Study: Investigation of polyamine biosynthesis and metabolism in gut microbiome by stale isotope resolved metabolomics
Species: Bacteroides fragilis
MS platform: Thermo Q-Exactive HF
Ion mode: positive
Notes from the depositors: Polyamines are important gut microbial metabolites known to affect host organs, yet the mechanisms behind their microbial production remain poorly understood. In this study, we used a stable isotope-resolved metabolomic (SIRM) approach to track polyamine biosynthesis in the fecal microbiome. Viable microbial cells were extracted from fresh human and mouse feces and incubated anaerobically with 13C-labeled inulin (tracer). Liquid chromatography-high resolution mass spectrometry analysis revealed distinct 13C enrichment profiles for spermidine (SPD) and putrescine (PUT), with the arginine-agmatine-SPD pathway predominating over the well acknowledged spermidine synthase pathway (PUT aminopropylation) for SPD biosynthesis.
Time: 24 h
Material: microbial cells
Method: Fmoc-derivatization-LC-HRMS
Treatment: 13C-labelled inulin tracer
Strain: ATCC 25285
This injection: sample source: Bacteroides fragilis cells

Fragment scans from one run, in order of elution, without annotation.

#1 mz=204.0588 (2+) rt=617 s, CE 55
strong (>30%): 56.966 89.043 178.078 179.086 241.054 273.044
medium (5-30%): 61.011 113.964 146.060 180.089

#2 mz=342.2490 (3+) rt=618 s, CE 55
strong (>30%): 81.071 120.058 123.117 145.050 179.086 202.108 283.263
medium (5-30%): 84.081 102.092 122.055

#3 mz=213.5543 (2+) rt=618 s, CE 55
strong (>30%): 178.078 179.086 222.044
medium (5-30%): 56.966 84.960 180.089 204.033 204.299 240.055 245.060

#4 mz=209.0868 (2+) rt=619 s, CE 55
strong (>30%): 120.081 153.070 178.078 179.086 181.065
medium (5-30%): 56.966 160.082 172.028 172.082 180.089

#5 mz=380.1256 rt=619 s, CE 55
strong (>30%): 178.078 179.086
medium (5-30%): 81.071 165.070 180.089 192.034 194.049 273.044 304.868
weak (<5%): 241.053

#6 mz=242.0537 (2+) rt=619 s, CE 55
strong (>30%): 178.078 179.086
medium (5-30%): 55.055 57.071 83.086 84.960 91.055 104.908 165.000 180.089

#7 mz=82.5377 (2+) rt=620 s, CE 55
strong (>30%): 56.050 56.966
medium (5-30%): 55.055 67.511 71.030 76.516 79.019 80.035 82.538 100.025

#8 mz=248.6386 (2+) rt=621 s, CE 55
strong (>30%): 56.966 146.060 178.078 179.086
medium (5-30%): 91.055 118.066 132.081 159.092 180.089 188.071

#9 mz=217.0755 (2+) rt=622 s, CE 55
strong (>30%): 56.966 178.078 179.086
medium (5-30%): 138.995 158.049 160.065 180.089 188.060
weak (<5%): 170.049 203.132

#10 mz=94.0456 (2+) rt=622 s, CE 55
strong (>30%): 53.039 67.055 71.030 80.035 91.002 91.055 105.045 121.958 148.969
medium (5-30%): 130.959

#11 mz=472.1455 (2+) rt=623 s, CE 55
strong (>30%): 178.078 179.086
medium (5-30%): 180.089 272.092
weak (<5%): 229.086 238.086 290.103 309.124

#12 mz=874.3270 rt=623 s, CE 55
strong (>30%): 178.078 179.086
medium (5-30%): 180.089 207.036 279.178 288.099 304.871 330.147 359.174 501.248

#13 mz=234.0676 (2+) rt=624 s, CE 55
strong (>30%): 178.078 179.086 222.044
medium (5-30%): 56.966 180.089 203.562 204.033 223.048 240.054 245.060

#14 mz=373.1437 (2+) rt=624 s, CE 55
strong (>30%): 178.078 179.086
medium (5-30%): 180.089 189.044 204.600 207.054 241.054 273.043
weak (<5%): 56.966 271.065

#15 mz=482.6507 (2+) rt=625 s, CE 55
strong (>30%): 178.078 179.086
medium (5-30%): 165.070 180.089 202.842 226.086 228.102 272.092 304.874
weak (<5%): 144.081

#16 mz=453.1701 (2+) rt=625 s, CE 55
strong (>30%): 178.078 179.086
medium (5-30%): 180.089

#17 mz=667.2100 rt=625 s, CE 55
strong (>30%): 178.078 179.086
medium (5-30%): 88.022 134.027 180.089
weak (<5%): 272.092

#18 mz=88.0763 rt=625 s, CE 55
strong (>30%): 88.076
weak (<5%): 56.050 61.011 70.066

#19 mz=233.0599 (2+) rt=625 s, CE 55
strong (>30%): 178.078 179.086
medium (5-30%): 56.966 130.065 180.089 203.585 204.033 222.044 243.044 273.044

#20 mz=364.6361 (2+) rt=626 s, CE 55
strong (>30%): 178.078 179.086
medium (5-30%): 180.089 186.008 266.118 284.129
weak (<5%): 56.966 310.108

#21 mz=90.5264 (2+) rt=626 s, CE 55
strong (>30%): 87.005 113.964 115.964
medium (5-30%): 65.039 72.045 72.938 76.631 88.005 116.972 131.974

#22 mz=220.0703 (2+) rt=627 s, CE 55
strong (>30%): 178.078 179.086 192.033 210.044
medium (5-30%): 140.992 174.025 180.089 193.037 194.049 203.143

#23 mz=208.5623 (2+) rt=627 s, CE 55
strong (>30%): 178.078 179.086 181.065
medium (5-30%): 56.966 152.062 153.070 154.018 172.028 172.082 180.088

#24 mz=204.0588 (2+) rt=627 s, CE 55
strong (>30%): 56.966 89.043 113.964 144.081 146.060 178.078 179.086 241.054 273.044
medium (5-30%): 149.024

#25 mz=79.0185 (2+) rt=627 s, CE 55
strong (>30%): 52.509 56.966 73.903 77.195 77.198 79.022 80.522 80.589 83.252 95.050

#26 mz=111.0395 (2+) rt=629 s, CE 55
strong (>30%): 69.071 70.943 88.005 203.392 203.404
medium (5-30%): 65.845 71.307 71.309 74.324 105.537

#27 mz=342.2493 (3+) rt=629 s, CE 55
strong (>30%): 81.071 102.092 120.058 123.117 145.050 202.107 283.263
medium (5-30%): 84.081 122.055 179.086

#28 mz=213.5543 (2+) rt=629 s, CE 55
strong (>30%): 56.966 178.078 179.086 222.044
medium (5-30%): 84.960 180.089 204.033 223.048 240.055 245.060

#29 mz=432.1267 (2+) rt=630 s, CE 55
strong (>30%): 178.078 179.086
medium (5-30%): 180.089 210.122 226.087 228.102 272.092 304.866

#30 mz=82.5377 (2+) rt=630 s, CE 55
strong (>30%): 55.055 56.966
medium (5-30%): 56.050 67.511 70.996 71.030 76.516 82.538 100.025
weak (<5%): 58.506
